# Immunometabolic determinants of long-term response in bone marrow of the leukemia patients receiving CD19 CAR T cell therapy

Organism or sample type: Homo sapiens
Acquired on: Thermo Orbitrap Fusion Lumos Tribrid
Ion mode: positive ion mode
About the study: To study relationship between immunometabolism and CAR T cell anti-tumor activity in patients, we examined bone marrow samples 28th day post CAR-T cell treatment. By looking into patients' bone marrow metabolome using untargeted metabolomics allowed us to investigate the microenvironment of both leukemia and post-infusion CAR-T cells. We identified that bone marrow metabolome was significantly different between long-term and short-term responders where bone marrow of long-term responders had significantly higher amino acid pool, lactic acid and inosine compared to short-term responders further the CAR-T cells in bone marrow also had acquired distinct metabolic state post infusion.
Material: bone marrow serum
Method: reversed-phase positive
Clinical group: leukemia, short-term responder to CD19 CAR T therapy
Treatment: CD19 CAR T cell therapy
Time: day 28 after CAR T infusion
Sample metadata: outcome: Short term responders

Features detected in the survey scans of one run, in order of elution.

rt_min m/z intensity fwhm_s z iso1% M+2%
7.01 283.1078 1.5e6 3 - - -
7.01 341.1107 9.3e5 2 - - -
7.02 479.2557 2.7e6 2 2 48 -
7.02 957.5032 2.4e6 3 1 55 -
7.04 239.0915 4.0e6 2 1 11 -
7.04 876.9143 1.3e6 2 3 113 -
7.05 815.4165 4.0e6 2 2 93 -
7.05 386.2749 2.0e6 6 1 17 -
7.05 876.7471 1.1e6 2 3 155 -
7.06 718.0318 3.9e6 2 3 130 -
7.07 128.9507 1.3e6 7 - - -
7.10 273.1673 2.1e6 5 1 14 -
7.10 799.1027 1.6e6 2 3 100 -
7.10 705.2434 1.4e6 2 1 38 -
7.10 798.9357 1.3e6 2 3 189 -
7.10 958.7207 1.1e6 2 - - -
7.10 251.1854 9.7e5 5 1 16 -
7.10 959.1219 9.7e5 2 - - -
7.11 709.7759 2.4e6 3 2 73 -
7.11 717.7598 2.2e6 2 2 80 -
7.11 1396.5620 2.1e6 3 1 74 31
7.11 725.2423 1.4e6 3 2 142 -
7.13 361.1395 1.0e6 2 - - -
7.14 797.3699 4.2e6 2 2 61 -
7.14 797.1194 3.2e6 2 2 134 -
7.14 430.3011 2.2e6 5 1 26 -
7.14 1026.4769 1.6e6 2 - - -
7.14 1026.2763 1.1e6 3 - - -
7.14 1062.8233 9.8e5 2 3 98 -
7.15 301.1185 3.7e6 5 - - -
7.15 178.2875 2.4e6 2 - - -
7.15 1289.6182 2.0e6 2 2 151 -
7.15 319.1290 2.0e6 4 1 19 -
7.15 1026.6774 1.8e6 2 - - -
7.15 658.7923 1.7e6 2 - - -
7.15 855.5657 1.6e6 2 - - -
7.15 875.0558 1.4e6 2 - - -
7.15 128.9507 1.4e6 26 - - -
7.15 659.0428 1.3e6 2 - - -
7.15 855.3998 1.3e6 2 2 61 -
